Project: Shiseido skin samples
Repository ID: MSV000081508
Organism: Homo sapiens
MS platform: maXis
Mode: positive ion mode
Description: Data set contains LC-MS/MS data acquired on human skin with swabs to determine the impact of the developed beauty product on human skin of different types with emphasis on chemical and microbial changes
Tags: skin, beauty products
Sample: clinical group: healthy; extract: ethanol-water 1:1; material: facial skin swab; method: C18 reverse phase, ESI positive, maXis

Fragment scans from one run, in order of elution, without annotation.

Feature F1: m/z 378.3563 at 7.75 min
{x=105.071 y=18, x=157.011 y=16, x=169.047 y=14, x=170.992 y=37, x=174.984 y=17, x=187.025 y=11, x=203.022 y=17, x=203.054 y=18, x=209.083 y=15, x=227.240 y=30, x=255.093 y=23, x=283.105 y=20, x=285.282 y=24, x=285.306 y=14, x=303.286 y=11, x=339.229 y=27, x=343.253 y=15, x=357.191 y=100, x=357.316 y=16, x=358.198 y=29, x=361.338 y=46, x=376.332 y=19}

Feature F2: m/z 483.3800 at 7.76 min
{x=96.090 y=4, x=109.110 y=6, x=125.096 y=4, x=133.976 y=3, x=139.031 y=3, x=200.864 y=3, x=203.084 y=6, x=217.141 y=3, x=227.128 y=4, x=281.206 y=2, x=326.277 y=3, x=411.338 y=3, x=439.340 y=3, x=465.288 y=3, x=467.382 y=4, x=480.031 y=3, x=481.356 y=71, x=483.376 y=100}

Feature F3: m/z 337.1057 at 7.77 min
{x=138.134 y=15, x=162.908 y=8, x=200.859 y=15, x=276.161 y=6, x=321.314 y=8, x=335.313 y=3, x=337.108 y=100}

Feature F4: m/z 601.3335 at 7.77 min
{x=87.040 y=10, x=202.879 y=9, x=225.219 y=13, x=301.186 y=10, x=303.061 y=12, x=327.112 y=12, x=327.234 y=11, x=331.173 y=14, x=355.216 y=9, x=393.314 y=11, x=395.308 y=10, x=398.334 y=11, x=422.272 y=9, x=423.341 y=28, x=481.386 y=76, x=524.461 y=28, x=557.334 y=11, x=558.324 y=10, x=584.103 y=12, x=599.364 y=9, x=599.412 y=18, x=601.334 y=100}

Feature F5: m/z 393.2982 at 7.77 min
{x=113.132 y=8, x=149.132 y=5, x=235.124 y=9, x=265.246 y=5, x=339.225 y=5, x=379.311 y=7, x=391.193 y=6, x=391.238 y=5, x=393.297 y=100}

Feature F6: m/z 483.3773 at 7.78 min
{x=89.057 y=5, x=97.098 y=6, x=125.096 y=4, x=175.106 y=3, x=177.113 y=6, x=189.101 y=5, x=230.147 y=6, x=250.957 y=4, x=273.184 y=4, x=313.289 y=2, x=339.174 y=3, x=366.862 y=3, x=390.756 y=4, x=412.314 y=2, x=419.380 y=4, x=444.716 y=2, x=444.840 y=4, x=480.405 y=3, x=481.354 y=100, x=481.813 y=7, x=483.383 y=50}

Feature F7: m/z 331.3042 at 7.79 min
{x=95.015 y=26, x=131.087 y=22, x=160.109 y=22, x=163.113 y=16, x=191.172 y=4, x=199.931 y=24, x=240.241 y=23, x=290.888 y=23, x=313.291 y=62, x=329.191 y=20, x=331.307 y=100}

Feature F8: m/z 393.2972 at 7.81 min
{x=141.096 y=7, x=159.118 y=2, x=213.074 y=5, x=221.118 y=5, x=279.150 y=8, x=327.220 y=3, x=347.071 y=6, x=349.243 y=5, x=351.248 y=4, x=352.375 y=6, x=355.151 y=4, x=359.282 y=11, x=373.280 y=4, x=391.290 y=6, x=393.298 y=100}

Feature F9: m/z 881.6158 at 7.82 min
{x=178.114 y=18, x=245.156 y=15, x=288.175 y=21, x=306.187 y=15, x=379.040 y=13, x=387.288 y=15, x=417.165 y=18, x=443.291 y=18, x=455.802 y=19, x=465.301 y=15, x=525.393 y=15, x=543.297 y=15, x=628.668 y=21, x=639.461 y=15, x=749.435 y=14, x=776.946 y=19, x=780.598 y=14, x=805.555 y=20, x=877.584 y=15, x=879.591 y=15, x=879.667 y=13, x=881.611 y=100}

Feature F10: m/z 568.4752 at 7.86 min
{x=115.080 y=37, x=133.093 y=28, x=207.134 y=32, x=227.236 y=45, x=239.149 y=39, x=267.161 y=27, x=277.176 y=36, x=284.285 y=39, x=285.281 y=49, x=345.243 y=28, x=349.273 y=33, x=427.318 y=29, x=477.217 y=37, x=513.291 y=39, x=515.329 y=30, x=527.995 y=52, x=528.766 y=35, x=544.296 y=29, x=549.400 y=27, x=552.457 y=100, x=565.417 y=28, x=568.468 y=87}

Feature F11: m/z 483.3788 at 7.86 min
{x=187.037 y=16, x=294.279 y=7, x=331.315 y=10, x=337.765 y=12, x=339.238 y=14, x=354.170 y=8, x=380.101 y=9, x=455.230 y=8, x=464.384 y=15, x=468.264 y=11, x=476.822 y=14, x=481.352 y=37, x=481.586 y=14, x=483.376 y=100}

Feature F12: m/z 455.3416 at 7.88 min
{x=83.085 y=17, x=93.070 y=10, x=121.097 y=13, x=123.114 y=11, x=135.116 y=12, x=184.890 y=8, x=199.158 y=21, x=223.060 y=10, x=229.165 y=8, x=239.014 y=7, x=245.174 y=13, x=313.216 y=8, x=318.222 y=7, x=324.257 y=9, x=337.051 y=8, x=395.330 y=8, x=415.250 y=11, x=437.224 y=12, x=437.365 y=10, x=439.353 y=13, x=453.391 y=8, x=455.337 y=100}

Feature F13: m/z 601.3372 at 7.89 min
{x=101.059 y=3, x=141.099 y=4, x=147.092 y=3, x=209.048 y=3, x=227.233 y=2, x=233.070 y=2, x=251.121 y=3, x=364.287 y=3, x=381.289 y=3, x=391.313 y=3, x=423.339 y=6, x=439.370 y=3, x=465.107 y=2, x=481.382 y=28, x=482.392 y=5, x=483.374 y=5, x=487.329 y=2, x=544.967 y=3, x=581.761 y=2, x=599.338 y=4, x=599.510 y=4, x=601.335 y=100}

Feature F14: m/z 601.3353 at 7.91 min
{x=81.030 y=4, x=149.131 y=3, x=215.169 y=4, x=252.208 y=3, x=284.817 y=2, x=289.293 y=3, x=297.168 y=3, x=302.183 y=2, x=355.328 y=3, x=423.361 y=7, x=439.345 y=5, x=479.256 y=3, x=481.386 y=29, x=482.388 y=5, x=483.228 y=3, x=483.393 y=5, x=484.418 y=2, x=497.374 y=3, x=543.300 y=5, x=564.738 y=3, x=599.441 y=4, x=601.333 y=100}

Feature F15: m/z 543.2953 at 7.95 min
{x=147.038 y=5, x=191.121 y=7, x=198.230 y=11, x=207.047 y=12, x=209.144 y=7, x=256.212 y=7, x=291.152 y=6, x=315.281 y=9, x=369.256 y=8, x=400.027 y=7, x=464.404 y=7, x=481.209 y=7, x=485.140 y=8, x=485.367 y=6, x=486.415 y=7, x=504.726 y=6, x=507.497 y=7, x=508.378 y=9, x=532.813 y=7, x=540.393 y=7, x=541.292 y=10, x=543.296 y=100}

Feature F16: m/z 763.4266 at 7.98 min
{x=89.083 y=4, x=90.979 y=3, x=158.128 y=4, x=218.172 y=3, x=244.171 y=4, x=271.044 y=3, x=284.180 y=3, x=299.155 y=4, x=323.259 y=4, x=383.294 y=4, x=435.333 y=3, x=451.270 y=4, x=541.285 y=4, x=635.376 y=6, x=643.472 y=6, x=644.490 y=3, x=646.482 y=3, x=759.580 y=7, x=760.171 y=4, x=761.516 y=4, x=761.596 y=5, x=763.424 y=100}

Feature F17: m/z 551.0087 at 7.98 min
{x=151.985 y=42, x=159.081 y=30, x=207.103 y=30, x=228.929 y=29, x=257.217 y=28, x=297.298 y=67, x=317.929 y=33, x=347.137 y=29, x=394.229 y=28, x=436.970 y=26, x=453.365 y=29, x=479.356 y=34, x=509.161 y=31, x=527.993 y=100, x=532.009 y=44, x=537.000 y=94, x=537.979 y=38, x=538.502 y=31, x=548.353 y=38, x=548.448 y=32, x=549.375 y=46, x=549.487 y=32}

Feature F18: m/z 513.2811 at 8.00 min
{x=93.072 y=7, x=119.089 y=5, x=121.097 y=6, x=142.940 y=10, x=160.945 y=7, x=161.134 y=5, x=164.151 y=7, x=172.093 y=6, x=201.168 y=5, x=203.186 y=13, x=204.183 y=13, x=222.205 y=6, x=249.174 y=5, x=391.332 y=5, x=393.338 y=13, x=394.338 y=5, x=400.785 y=6, x=409.311 y=5, x=451.349 y=9, x=454.386 y=5, x=511.382 y=13, x=513.285 y=100}

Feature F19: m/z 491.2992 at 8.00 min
{x=181.085 y=4, x=195.125 y=3, x=199.132 y=3, x=229.144 y=5, x=235.135 y=5, x=249.182 y=4, x=280.195 y=5, x=311.299 y=6, x=312.302 y=8, x=393.332 y=14, x=394.337 y=9, x=411.346 y=100, x=411.427 y=6, x=412.348 y=21, x=413.350 y=7, x=427.318 y=3, x=488.351 y=9, x=488.398 y=5, x=489.269 y=2, x=489.326 y=11, x=491.304 y=12}

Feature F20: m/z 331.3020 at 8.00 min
{x=95.018 y=18, x=139.049 y=12, x=149.099 y=15, x=153.165 y=12, x=157.101 y=10, x=162.902 y=7, x=190.821 y=3, x=215.890 y=16, x=310.314 y=13, x=311.882 y=11, x=313.287 y=11, x=331.299 y=100}

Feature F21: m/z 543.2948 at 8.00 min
{x=172.119 y=12, x=175.151 y=11, x=191.143 y=15, x=198.226 y=10, x=255.270 y=9, x=311.210 y=9, x=344.815 y=9, x=388.233 y=8, x=413.373 y=8, x=424.799 y=7, x=427.361 y=5, x=447.291 y=10, x=449.344 y=6, x=463.393 y=14, x=470.349 y=6, x=481.254 y=8, x=498.747 y=9, x=501.839 y=9, x=525.262 y=5, x=540.414 y=13, x=541.380 y=11, x=543.293 y=100}

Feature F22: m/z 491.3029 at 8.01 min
{x=85.104 y=4, x=167.107 y=2, x=227.204 y=2, x=233.085 y=3, x=286.945 y=2, x=312.297 y=2, x=313.272 y=3, x=381.317 y=3, x=393.329 y=5, x=394.324 y=2, x=395.345 y=3, x=411.280 y=3, x=411.343 y=100, x=412.344 y=27, x=413.347 y=4, x=428.349 y=3, x=440.699 y=3, x=446.805 y=3, x=452.304 y=4, x=488.392 y=4, x=489.308 y=3, x=491.306 y=15}

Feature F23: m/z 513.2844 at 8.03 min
{x=141.086 y=3, x=142.940 y=4, x=177.109 y=5, x=189.164 y=7, x=191.181 y=8, x=203.180 y=3, x=204.178 y=3, x=216.182 y=3, x=249.199 y=3, x=329.208 y=5, x=343.265 y=3, x=393.340 y=13, x=393.407 y=3, x=416.301 y=4, x=424.733 y=3, x=426.743 y=6, x=453.374 y=8, x=470.766 y=3, x=471.835 y=3, x=496.405 y=4, x=511.360 y=4, x=513.283 y=100}

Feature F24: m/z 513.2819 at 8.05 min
{x=89.060 y=6, x=123.115 y=4, x=142.939 y=5, x=151.073 y=1, x=245.220 y=2, x=277.254 y=2, x=283.111 y=1, x=355.265 y=4, x=367.284 y=4, x=385.268 y=2, x=393.335 y=22, x=394.343 y=6, x=394.424 y=5, x=402.743 y=3, x=404.284 y=3, x=437.335 y=5, x=456.006 y=3, x=467.905 y=4, x=471.066 y=5, x=511.401 y=10, x=513.282 y=100}

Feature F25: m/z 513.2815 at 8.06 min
{x=81.069 y=6, x=108.053 y=4, x=142.938 y=12, x=217.200 y=4, x=229.102 y=2, x=236.085 y=5, x=257.256 y=4, x=297.903 y=4, x=330.107 y=4, x=334.810 y=2, x=339.156 y=3, x=348.220 y=4, x=385.136 y=4, x=393.335 y=28, x=394.343 y=12, x=395.806 y=2, x=396.325 y=3, x=474.820 y=6, x=495.395 y=4, x=507.492 y=6, x=511.393 y=16, x=513.283 y=100}

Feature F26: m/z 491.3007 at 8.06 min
{x=96.921 y=3, x=97.098 y=3, x=184.890 y=2, x=220.105 y=3, x=237.108 y=2, x=335.238 y=3, x=335.289 y=3, x=343.284 y=2, x=371.296 y=2, x=393.334 y=7, x=395.349 y=3, x=411.343 y=100, x=412.351 y=37, x=413.359 y=5, x=452.803 y=2, x=473.802 y=3, x=491.299 y=19}

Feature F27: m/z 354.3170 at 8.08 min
{x=101.071 y=24, x=107.053 y=12, x=159.118 y=19, x=218.931 y=17, x=288.859 y=11, x=313.297 y=13, x=317.808 y=15, x=320.858 y=19, x=331.299 y=34, x=334.869 y=21, x=352.217 y=21, x=352.323 y=17, x=354.313 y=100}

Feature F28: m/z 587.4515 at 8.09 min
{x=85.101 y=3, x=198.236 y=1, x=254.174 y=3, x=255.045 y=1, x=283.123 y=2, x=300.960 y=2, x=343.206 y=1, x=397.294 y=1, x=419.243 y=2, x=467.367 y=3, x=482.267 y=1, x=507.267 y=2, x=516.284 y=1, x=519.358 y=1, x=540.357 y=2, x=543.299 y=2, x=552.695 y=1, x=568.488 y=1, x=584.404 y=1, x=584.510 y=1, x=585.916 y=2, x=587.450 y=100}

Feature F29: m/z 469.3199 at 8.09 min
{x=109.064 y=12, x=111.114 y=18, x=117.092 y=33, x=125.147 y=18, x=155.175 y=16, x=174.135 y=16, x=187.143 y=20, x=197.231 y=13, x=242.054 y=10, x=242.195 y=13, x=255.276 y=19, x=261.147 y=10, x=329.047 y=4, x=333.020 y=8, x=339.263 y=10, x=351.307 y=11, x=375.366 y=17, x=389.362 y=36, x=424.719 y=11, x=464.695 y=11, x=467.375 y=100}

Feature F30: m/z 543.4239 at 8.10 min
{x=115.141 y=8, x=121.106 y=7, x=167.070 y=4, x=171.115 y=8, x=173.130 y=4, x=209.137 y=5, x=217.140 y=5, x=284.157 y=4, x=313.303 y=7, x=334.989 y=6, x=455.262 y=4, x=463.398 y=8, x=464.398 y=4, x=482.759 y=8, x=486.308 y=5, x=496.329 y=7, x=505.414 y=7, x=520.227 y=4, x=526.238 y=5, x=540.418 y=5, x=541.393 y=8, x=543.424 y=100}

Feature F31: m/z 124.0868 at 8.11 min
{x=123.092 y=6, x=123.971 y=5, x=124.037 y=14, x=124.086 y=100}

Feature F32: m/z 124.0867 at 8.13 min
{x=123.054 y=8, x=123.092 y=12, x=124.049 y=5, x=124.087 y=100}

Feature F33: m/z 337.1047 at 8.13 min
{x=148.049 y=7, x=174.071 y=12, x=209.015 y=16, x=209.218 y=13, x=237.153 y=15, x=264.158 y=15, x=282.315 y=3, x=308.873 y=10, x=335.221 y=24, x=335.300 y=13, x=337.107 y=100}

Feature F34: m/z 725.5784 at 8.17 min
{x=113.130 y=37, x=131.106 y=35, x=143.105 y=50, x=145.118 y=47, x=175.055 y=31, x=203.168 y=30, x=221.172 y=54, x=275.224 y=100, x=275.286 y=32, x=307.258 y=27, x=323.084 y=32, x=323.190 y=29, x=347.792 y=25, x=437.348 y=40, x=441.761 y=41, x=467.363 y=29, x=467.723 y=25, x=491.390 y=38, x=587.308 y=31, x=612.938 y=30, x=635.467 y=32, x=663.821 y=31}

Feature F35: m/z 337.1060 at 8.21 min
{x=123.127 y=10, x=150.065 y=8, x=264.106 y=4, x=320.201 y=6, x=331.877 y=11, x=337.102 y=100}

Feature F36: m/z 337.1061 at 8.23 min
{x=151.088 y=12, x=185.081 y=9, x=218.935 y=7, x=289.859 y=10, x=319.280 y=14, x=321.118 y=10, x=337.104 y=100}

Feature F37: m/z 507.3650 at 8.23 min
{x=109.028 y=5, x=133.174 y=7, x=174.018 y=8, x=177.107 y=7, x=195.100 y=6, x=223.161 y=5, x=252.125 y=6, x=257.853 y=6, x=267.135 y=6, x=273.167 y=8, x=313.268 y=4, x=313.293 y=7, x=331.202 y=9, x=364.791 y=9, x=386.911 y=4, x=420.784 y=5, x=443.364 y=6, x=461.359 y=5, x=468.310 y=7, x=502.395 y=4, x=505.336 y=18, x=507.363 y=100}

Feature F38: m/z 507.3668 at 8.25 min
{x=144.059 y=10, x=283.177 y=5, x=314.270 y=5, x=338.184 y=3, x=341.834 y=2, x=345.818 y=4, x=392.828 y=3, x=434.931 y=4, x=458.825 y=6, x=465.257 y=6, x=474.957 y=6, x=499.902 y=8, x=504.996 y=6, x=507.367 y=100}

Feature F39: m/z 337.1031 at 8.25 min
{x=97.067 y=7, x=190.906 y=11, x=268.202 y=7, x=288.859 y=7, x=291.152 y=8, x=300.048 y=7, x=334.852 y=2, x=337.106 y=100}

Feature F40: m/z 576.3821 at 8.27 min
{x=99.077 y=11, x=133.082 y=11, x=166.103 y=11, x=171.061 y=14, x=179.144 y=13, x=207.102 y=9, x=254.147 y=9, x=261.134 y=24, x=273.187 y=13, x=292.878 y=13, x=298.167 y=15, x=301.176 y=10, x=329.196 y=10, x=382.837 y=13, x=413.206 y=13, x=476.675 y=10, x=481.277 y=11, x=558.403 y=11, x=573.416 y=19, x=573.919 y=12, x=574.413 y=39, x=576.385 y=100}

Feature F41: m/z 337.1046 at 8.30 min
{x=90.979 y=7, x=117.964 y=9, x=280.850 y=5, x=294.210 y=11, x=313.873 y=6, x=315.980 y=6, x=320.183 y=5, x=335.184 y=5, x=335.241 y=10, x=337.103 y=100}

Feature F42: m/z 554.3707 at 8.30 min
{x=117.088 y=9, x=139.110 y=9, x=183.174 y=13, x=203.124 y=7, x=222.145 y=10, x=252.065 y=9, x=254.142 y=14, x=301.119 y=10, x=331.174 y=8, x=355.070 y=8, x=395.372 y=9, x=403.747 y=11, x=439.062 y=9, x=472.312 y=8, x=506.786 y=8, x=525.303 y=7, x=528.509 y=12, x=534.433 y=11, x=537.002 y=15, x=545.358 y=8, x=551.897 y=13, x=554.373 y=100}

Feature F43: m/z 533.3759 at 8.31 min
{x=127.144 y=9, x=133.085 y=8, x=162.905 y=12, x=197.225 y=8, x=203.039 y=4, x=241.855 y=8, x=266.240 y=8, x=270.280 y=8, x=287.278 y=3, x=309.224 y=8, x=389.174 y=7, x=398.803 y=6, x=433.370 y=7, x=455.369 y=100, x=456.384 y=6, x=478.341 y=15, x=487.299 y=7, x=512.484 y=8, x=531.510 y=8, x=533.376 y=66}

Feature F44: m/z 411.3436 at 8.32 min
{x=219.180 y=1, x=240.887 y=1, x=278.302 y=2, x=335.150 y=1, x=338.202 y=1, x=391.340 y=1, x=396.203 y=2, x=409.326 y=2, x=411.344 y=100}

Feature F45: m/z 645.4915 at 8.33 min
{x=99.078 y=8, x=126.100 y=9, x=133.092 y=9, x=157.120 y=9, x=176.134 y=7, x=221.149 y=9, x=235.138 y=11, x=240.961 y=9, x=308.813 y=6, x=319.193 y=6, x=337.252 y=7, x=353.198 y=8, x=401.207 y=6, x=445.720 y=8, x=497.387 y=7, x=516.780 y=10, x=523.372 y=7, x=533.403 y=6, x=603.928 y=10, x=620.716 y=8, x=642.503 y=6, x=645.490 y=100}

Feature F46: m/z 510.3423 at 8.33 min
{x=113.134 y=13, x=134.090 y=15, x=137.058 y=17, x=214.166 y=12, x=232.127 y=12, x=235.199 y=12, x=262.248 y=18, x=297.224 y=14, x=303.190 y=19, x=305.159 y=12, x=367.655 y=17, x=373.714 y=26, x=384.186 y=13, x=448.352 y=11, x=466.681 y=12, x=471.342 y=12, x=481.780 y=11, x=499.368 y=18, x=499.845 y=21, x=507.377 y=14, x=508.407 y=11, x=510.350 y=100}

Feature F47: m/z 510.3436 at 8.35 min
{x=99.117 y=37, x=118.082 y=41, x=185.161 y=42, x=207.099 y=17, x=227.123 y=11, x=255.262 y=26, x=313.323 y=37, x=333.803 y=28, x=342.837 y=20, x=363.317 y=7, x=380.273 y=7, x=380.840 y=29, x=414.279 y=45, x=433.391 y=46, x=434.804 y=21, x=451.982 y=35, x=485.748 y=29, x=497.382 y=26, x=510.338 y=100}

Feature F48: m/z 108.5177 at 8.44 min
{x=93.045 y=100}

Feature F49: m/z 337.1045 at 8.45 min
{x=217.036 y=8, x=248.006 y=10, x=296.099 y=9, x=337.105 y=100}

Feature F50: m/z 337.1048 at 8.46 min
{x=221.231 y=12, x=240.234 y=17, x=319.282 y=10, x=329.891 y=12, x=335.253 y=9, x=337.101 y=100}

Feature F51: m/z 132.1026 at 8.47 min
{x=86.097 y=40, x=97.007 y=15, x=114.062 y=43, x=116.967 y=32, x=117.957 y=21, x=128.866 y=15, x=132.104 y=100}

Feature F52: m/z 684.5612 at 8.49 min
{x=99.084 y=32, x=117.091 y=26, x=177.111 y=31, x=215.182 y=18, x=227.201 y=17, x=301.058 y=17, x=304.104 y=24, x=386.235 y=15, x=389.246 y=20, x=405.230 y=27, x=409.260 y=20, x=477.282 y=24, x=489.328 y=14, x=530.324 y=21, x=563.371 y=21, x=565.380 y=18, x=583.388 y=17, x=595.318 y=16, x=601.468 y=46, x=621.404 y=16, x=667.530 y=22, x=684.567 y=100}

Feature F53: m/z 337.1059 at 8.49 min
{x=111.117 y=9, x=196.871 y=6, x=198.182 y=7, x=231.156 y=15, x=276.870 y=9, x=291.853 y=7, x=306.868 y=7, x=319.285 y=9, x=321.906 y=9, x=337.107 y=100}

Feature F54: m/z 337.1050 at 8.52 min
{x=111.118 y=13, x=178.166 y=12, x=235.141 y=11, x=250.115 y=9, x=335.219 y=9, x=337.105 y=100}

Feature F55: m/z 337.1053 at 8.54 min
{x=184.889 y=13, x=217.139 y=8, x=229.078 y=13, x=252.116 y=7, x=335.244 y=10, x=337.102 y=100}

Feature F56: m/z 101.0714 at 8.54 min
{x=101.040 y=15, x=101.070 y=100, x=101.105 y=15}

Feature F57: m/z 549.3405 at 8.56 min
{x=115.962 y=6, x=135.968 y=6, x=174.074 y=6, x=248.923 y=11, x=263.161 y=6, x=266.208 y=5, x=267.992 y=6, x=283.291 y=5, x=285.813 y=5, x=344.933 y=5, x=385.958 y=6, x=386.817 y=6, x=431.299 y=6, x=469.386 y=100, x=470.391 y=30, x=471.393 y=8, x=529.484 y=6, x=535.459 y=6, x=536.992 y=6, x=537.482 y=6, x=546.330 y=7, x=547.395 y=9}

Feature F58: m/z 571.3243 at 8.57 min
{x=95.047 y=9, x=158.089 y=9, x=266.841 y=9, x=295.194 y=11, x=425.384 y=5, x=428.937 y=8, x=431.297 y=7, x=449.260 y=5, x=451.316 y=4, x=451.375 y=36, x=452.377 y=11, x=453.380 y=12, x=459.310 y=5, x=526.805 y=6, x=548.987 y=7, x=554.516 y=6, x=562.360 y=5, x=568.405 y=6, x=569.313 y=8, x=569.366 y=6, x=569.437 y=6, x=571.323 y=100}

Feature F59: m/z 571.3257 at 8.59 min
{x=90.978 y=4, x=173.162 y=3, x=177.881 y=3, x=208.834 y=3, x=229.172 y=5, x=233.085 y=7, x=283.234 y=5, x=312.336 y=3, x=320.839 y=5, x=414.305 y=4, x=451.375 y=32, x=452.397 y=5, x=467.345 y=3, x=479.232 y=3, x=494.437 y=5, x=525.374 y=4, x=536.471 y=4, x=558.868 y=3, x=567.577 y=3, x=569.384 y=3, x=569.461 y=3, x=571.325 y=100}

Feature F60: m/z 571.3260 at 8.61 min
{x=167.033 y=4, x=190.901 y=6, x=236.961 y=4, x=311.333 y=3, x=320.856 y=3, x=321.927 y=3, x=393.327 y=4, x=404.964 y=5, x=409.328 y=5, x=411.374 y=3, x=429.273 y=5, x=430.702 y=4, x=451.375 y=30, x=452.373 y=8, x=489.807 y=7, x=506.753 y=4, x=507.310 y=3, x=513.546 y=4, x=552.503 y=3, x=563.380 y=4, x=568.891 y=6, x=571.326 y=100}

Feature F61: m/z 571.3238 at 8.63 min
{x=157.106 y=4, x=166.050 y=3, x=175.152 y=4, x=177.110 y=3, x=243.988 y=3, x=254.292 y=3, x=272.252 y=4, x=313.219 y=4, x=379.126 y=3, x=393.327 y=5, x=398.747 y=2, x=408.335 y=3, x=423.358 y=4, x=448.403 y=3, x=451.383 y=24, x=452.376 y=11, x=453.382 y=2, x=535.394 y=2, x=541.809 y=3, x=556.486 y=3, x=569.480 y=2, x=571.326 y=100}

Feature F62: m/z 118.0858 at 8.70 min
{x=117.067 y=10, x=118.086 y=100, x=118.128 y=19}

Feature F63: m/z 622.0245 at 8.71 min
{x=99.041 y=22, x=133.082 y=20, x=170.967 y=16, x=223.077 y=20, x=233.179 y=17, x=246.916 y=16, x=284.811 y=16, x=295.204 y=16, x=312.930 y=14, x=351.968 y=27, x=363.203 y=16, x=410.195 y=21, x=411.999 y=21, x=484.659 y=20, x=517.846 y=24, x=540.001 y=37, x=540.729 y=17, x=543.424 y=100, x=545.433 y=16, x=559.019 y=15, x=620.411 y=21, x=622.033 y=90}
